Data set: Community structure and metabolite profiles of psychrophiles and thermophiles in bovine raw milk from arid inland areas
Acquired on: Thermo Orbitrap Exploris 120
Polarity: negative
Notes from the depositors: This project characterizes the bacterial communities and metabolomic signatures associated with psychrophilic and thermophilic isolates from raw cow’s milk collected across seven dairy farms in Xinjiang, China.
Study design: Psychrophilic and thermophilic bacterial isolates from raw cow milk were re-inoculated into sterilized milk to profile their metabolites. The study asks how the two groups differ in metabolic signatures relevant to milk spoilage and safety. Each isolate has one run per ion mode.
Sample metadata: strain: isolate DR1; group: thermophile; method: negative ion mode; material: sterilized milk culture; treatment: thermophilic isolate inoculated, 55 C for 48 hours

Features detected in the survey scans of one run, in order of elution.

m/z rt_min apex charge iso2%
747.5690 6.85 1.6e5 - -
545.3903 6.85 1.6e5 - -
863.5649 6.85 1.3e5 - -
116.0721 6.85 1.1e5 - -
735.9830 6.85 1.1e5 - -
470.2146 6.85 1.1e5 - -
213.9644 6.85 9.7e4 - -
104.4161 6.85 8.1e4 - -
295.2652 6.85 1.3e5 - -
533.2297 6.85 1.3e5 - -
845.1079 6.85 1.2e5 - -
662.2791 6.85 1.1e5 - -
449.1357 6.85 1.1e5 - -
750.4867 6.86 2.2e5 - -
740.9857 6.86 2.2e5 - -
116.9343 6.86 1.8e5 - -
816.4473 6.86 1.6e5 - -
847.6474 6.86 1.5e5 - -
827.1632 6.86 1.3e5 - -
598.5441 6.86 1.2e5 - -
750.5410 6.86 1.7e5 - -
817.5795 6.86 1.3e5 - -
207.0516 6.86 1.3e5 - -
682.5142 6.86 1.2e5 - -
391.2532 6.86 1.2e5 - -
689.4788 6.86 1.1e5 - -
582.3819 6.87 2.4e5 - -
698.4859 6.87 2.1e5 - -
589.1245 6.87 1.3e5 - -
699.9831 6.87 1.2e5 - -
508.1057 6.87 1.0e5 - -
577.4502 6.87 2.2e5 - -
692.1394 6.87 1.6e5 - -
614.3952 6.87 1.5e5 - -
631.3067 6.87 1.4e5 - -
745.6425 6.87 1.3e5 - -
699.6357 6.87 9.3e4 - -
734.5085 6.88 2.3e5 - -
739.4765 6.88 2.0e5 - -
730.5420 6.88 1.9e5 - -
